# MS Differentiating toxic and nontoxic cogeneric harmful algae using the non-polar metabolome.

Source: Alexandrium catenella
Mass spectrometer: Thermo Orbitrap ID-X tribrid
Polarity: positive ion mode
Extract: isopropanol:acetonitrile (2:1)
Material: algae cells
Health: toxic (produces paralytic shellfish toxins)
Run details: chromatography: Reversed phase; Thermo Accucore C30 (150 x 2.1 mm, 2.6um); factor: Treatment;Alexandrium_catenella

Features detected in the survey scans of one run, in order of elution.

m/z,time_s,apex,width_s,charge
1703.506,513,8.5e5,3,1
895.698,513,5.8e5,4,-
1710.477,513,1.6e6,4,1
886.786,513,1.4e6,4,-
878.800,513,9.8e5,6,-
1755.537,513,8.5e5,4,1
1092.916,513,5.8e5,8,-
361.222,513,5.6e5,3,-
1214.014,513,5.2e5,6,-
968.864,514,1.6e6,4,1
1076.864,514,1.3e6,4,1
1170.956,514,8.1e5,3,-
916.833,514,7.4e5,4,-
1736.492,514,6.9e5,3,1
891.821,514,4.6e5,2,-
902.818,514,2.8e6,7,1
982.880,514,1.3e6,4,1
728.659,515,1.1e6,4,-
903.741,515,1.1e6,4,1
860.770,515,7.2e5,8,1
1093.920,515,5.5e5,3,-
1147.888,515,1.2e6,5,1
1884.556,516,7.7e5,4,1
1213.011,516,7.2e5,5,-
1175.840,516,5.0e5,3,1
1224.990,517,4.4e6,4,1
1159.866,517,4.3e6,4,1
1116.917,517,1.1e6,7,1
493.408,517,9.5e5,6,-
1181.922,517,5.8e5,4,1
1239.005,517,3.3e6,4,1
1133.851,517,2.7e6,4,1
1212.989,517,2.5e6,4,1
863.790,517,2.3e6,7,-
894.755,517,1.6e6,2,1
1182.942,517,1.3e6,4,1
897.774,517,6.4e5,7,-
794.724,517,6.2e5,3,-
1198.974,518,3.0e6,4,1
977.836,518,2.6e6,4,1
1985.647,518,1.1e6,4,1
928.833,518,5.2e5,5,1
905.757,518,8.1e5,5,1
984.896,519,1.2e6,3,1
862.786,519,4.0e6,7,-
910.823,519,3.9e6,5,1
970.880,519,1.8e6,6,1
980.901,519,8.3e5,4,1
884.807,520,2.4e6,4,1
1755.538,520,1.7e6,4,1
954.884,520,7.9e5,4,1
1079.898,520,5.5e5,3,-
1781.554,520,3.8e6,4,1
1807.569,520,2.2e6,4,1
1786.509,520,1.3e6,5,1
1883.600,520,1.1e6,4,1
1862.540,520,8.6e5,5,1
992.864,520,6.1e5,3,-
955.772,521,4.8e6,6,1
1857.585,521,3.8e6,4,1
836.771,521,3.4e6,6,1
1145.951,521,1.3e6,9,1
1006.880,521,1.1e6,5,1
1066.901,521,9.1e5,7,-
966.848,521,8.3e5,4,1
997.745,521,6.9e5,4,1
579.535,521,4.9e5,4,1
1040.886,521,4.7e5,7,-
980.864,521,1.9e6,4,1
974.817,521,1.4e6,6,1
898.786,522,4.4e6,4,1
1836.525,522,1.0e6,4,1
810.755,522,9.6e5,5,1
1806.557,522,4.9e5,3,-
1144.948,523,1.1e6,10,-
945.731,523,8.3e5,4,1
279.159,523,6.7e5,18,-
1170.955,523,6.6e5,8,-
1909.617,523,2.1e6,3,1
1935.632,523,9.6e5,4,1
754.729,523,8.9e5,4,1
1118.932,523,7.9e5,12,-
1031.873,523,5.5e5,4,-
1052.865,523,4.9e5,4,-
1914.572,524,7.1e5,2,1
1957.575,524,6.4e5,3,1
1034.854,524,5.1e5,4,1
1023.778,524,9.6e5,4,1
1987.664,525,1.6e6,3,1
1098.943,525,1.2e6,5,1
1058.911,525,9.2e5,3,1
1112.958,525,8.4e5,5,1
1033.819,525,7.8e5,5,1
1961.648,525,7.4e5,4,-
1119.936,525,6.3e5,12,-
1044.896,525,5.0e5,5,1
1046.911,525,4.7e6,4,1
981.788,525,3.8e6,5,1
1060.927,525,3.6e6,4,1
492.405,525,2.7e6,8,1
1962.651,525,1.6e6,3,1
856.776,525,6.2e5,4,1
1075.791,525,5.3e5,3,1
1967.607,525,4.6e5,3,-
479.392,527,1.8e6,8,-
1120.948,527,1.0e6,5,1
1068.916,527,9.0e5,7,1
369.352,527,8.9e5,3,-
1026.848,527,7.9e5,4,1
458.420,527,7.5e5,8,1
980.846,527,5.7e5,5,-
391.284,528,4.3e6,19,-
1168.948,528,2.4e6,10,1
1411.203,528,2.0e6,3,1
1194.964,528,1.3e6,10,1
923.789,528,9.1e5,3,-
413.266,528,7.4e5,4,-
894.755,528,7.2e5,3,1
1173.903,528,6.2e5,4,1
868.739,528,4.6e5,3,-
1000.833,528,1.1e6,3,1
1171.966,528,9.6e5,4,1
952.833,529,3.3e6,3,1
907.773,529,2.1e6,4,1
900.802,529,1.6e6,3,1
949.744,529,6.1e5,3,1
897.731,529,5.4e5,13,1
1862.619,529,4.6e5,6,1
1836.598,529,4.6e5,10,1
986.911,530,3.8e6,4,1
1573.386,530,1.2e6,3,1
930.849,530,1.1e6,3,-
1767.543,530,8.9e5,2,-
1740.525,530,4.3e6,4,1
1787.595,530,7.6e5,3,-
930.831,530,6.1e5,3,-
932.864,531,3.9e6,8,1
1267.079,531,7.8e5,4,1
1767.575,531,9.5e5,5,1
908.807,532,3.6e6,6,1
173.448,532,2.3e6,4,-
890.817,532,8.0e5,8,-
1850.493,532,7.1e5,7,-
603.535,533,2.5e6,6,1
917.828,533,1.7e6,5,-
1742.563,533,1.1e6,5,-
869.466,533,7.2e5,3,-
859.773,533,6.8e5,7,1
884.230,533,6.6e5,4,-
885.246,533,5.1e5,4,-
551.503,533,4.2e6,5,1
857.886,533,6.9e5,3,-
1714.509,534,4.8e6,8,1
1716.547,534,8.1e5,3,-
910.816,534,6.4e5,9,-
605.550,534,5.9e5,4,-
882.791,534,3.1e6,6,1
906.848,534,2.7e6,3,-
849.775,534,9.5e5,7,-
918.832,534,7.0e5,8,-
1743.566,534,6.8e5,4,-
843.774,534,5.7e5,5,-
173.449,535,2.3e6,4,-
908.862,535,1.3e6,3,1
1716.515,535,3.0e6,8,1
892.816,535,1.1e6,6,-
954.846,535,6.6e5,7,-
892.832,536,2.6e6,4,-
1241.063,536,8.3e5,9,-
922.786,536,8.3e5,9,-
962.854,536,7.8e5,5,-
1068.917,536,5.9e5,13,-
1688.494,536,4.6e6,5,1
906.849,536,2.7e6,3,1
936.838,536,1.6e6,3,1
1242.066,536,1.2e6,7,-
1173.982,536,8.1e5,3,-
894.848,537,3.5e6,5,1
923.729,537,7.6e5,2,1
1146.963,537,6.6e5,14,-
1662.478,537,5.7e5,4,1
1196.979,537,2.6e6,15,-
908.864,537,2.3e6,3,-
1026.849,537,1.6e6,4,1
1002.849,537,1.2e6,4,1
829.726,537,9.8e5,6,1
954.849,537,5.9e5,2,-
949.744,537,5.7e5,3,1
1684.249,537,4.8e5,4,1
848.771,538,1.1e6,7,-
1020.917,538,5.6e5,6,-
1069.920,538,4.7e5,10,-
1120.948,539,1.2e6,10,1
978.864,539,6.2e5,4,1
742.650,539,5.1e5,3,1
1170.963,540,2.3e6,7,1
931.773,540,6.2e5,4,-
1175.919,540,5.7e5,6,1
1161.882,542,2.3e6,4,1
1227.005,542,9.4e5,4,1
